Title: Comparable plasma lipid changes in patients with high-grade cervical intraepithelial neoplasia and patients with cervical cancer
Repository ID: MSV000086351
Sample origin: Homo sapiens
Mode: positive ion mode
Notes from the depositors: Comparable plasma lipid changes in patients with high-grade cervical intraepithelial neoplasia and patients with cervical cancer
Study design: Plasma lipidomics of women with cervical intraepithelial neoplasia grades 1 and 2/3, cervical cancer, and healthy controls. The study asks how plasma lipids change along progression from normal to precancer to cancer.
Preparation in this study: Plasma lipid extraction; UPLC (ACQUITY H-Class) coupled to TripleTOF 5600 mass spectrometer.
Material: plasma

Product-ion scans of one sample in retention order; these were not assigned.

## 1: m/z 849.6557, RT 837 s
strong (>30%): 849.6630 849.6506
medium (5-30%): 216.0999

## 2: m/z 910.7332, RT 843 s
strong (>30%): 910.7459 852.6564 852.6853 852.6935 852.6771 852.6688 910.7374 852.6482
medium (5-30%): 852.7142

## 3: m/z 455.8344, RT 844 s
strong (>30%): 426.3274 426.3216 426.3128 426.3333 455.8365 426.3041
medium (5-30%): 426.8293 426.8118 426.2924 426.3507 417.3116

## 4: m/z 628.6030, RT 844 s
strong (>30%): 628.6099 628.5992
medium (5-30%): 610.6036 626.6489

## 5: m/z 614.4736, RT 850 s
strong (>30%): 614.4787
medium (5-30%): 597.4645 88.1149 225.0664 269.2516 282.0541 464.3285 527.4427 540.3378 545.7507 552.2193 554.0901 573.2704 579.3792 579.5526

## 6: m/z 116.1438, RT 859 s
strong (>30%): 116.1443
medium (5-30%): 74.0981
weak (<5%): 72.0857

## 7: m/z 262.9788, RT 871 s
strong (>30%): 262.9802 262.9756
medium (5-30%): 104.9918 104.9962 180.9749 104.9889 105.0034 181.0148

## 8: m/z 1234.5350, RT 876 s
strong (>30%): 1234.5261 1234.5459 815.6948 815.6787
medium (5-30%): 816.7080

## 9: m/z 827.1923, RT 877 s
strong (>30%): 827.1909 816.6956 827.1827 816.6835 816.7036 816.7158 816.7238 815.7066
medium (5-30%): 815.6905

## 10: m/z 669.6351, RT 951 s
strong (>30%): 370.3551 669.6338 370.3470 369.3498 370.3633 369.3606
medium (5-30%): 369.3443 369.3389 369.3742

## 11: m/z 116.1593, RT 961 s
strong (>30%): 74.0984
weak (<5%): 72.0836

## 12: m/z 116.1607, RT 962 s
strong (>30%): 74.0995
medium (5-30%): 72.0823
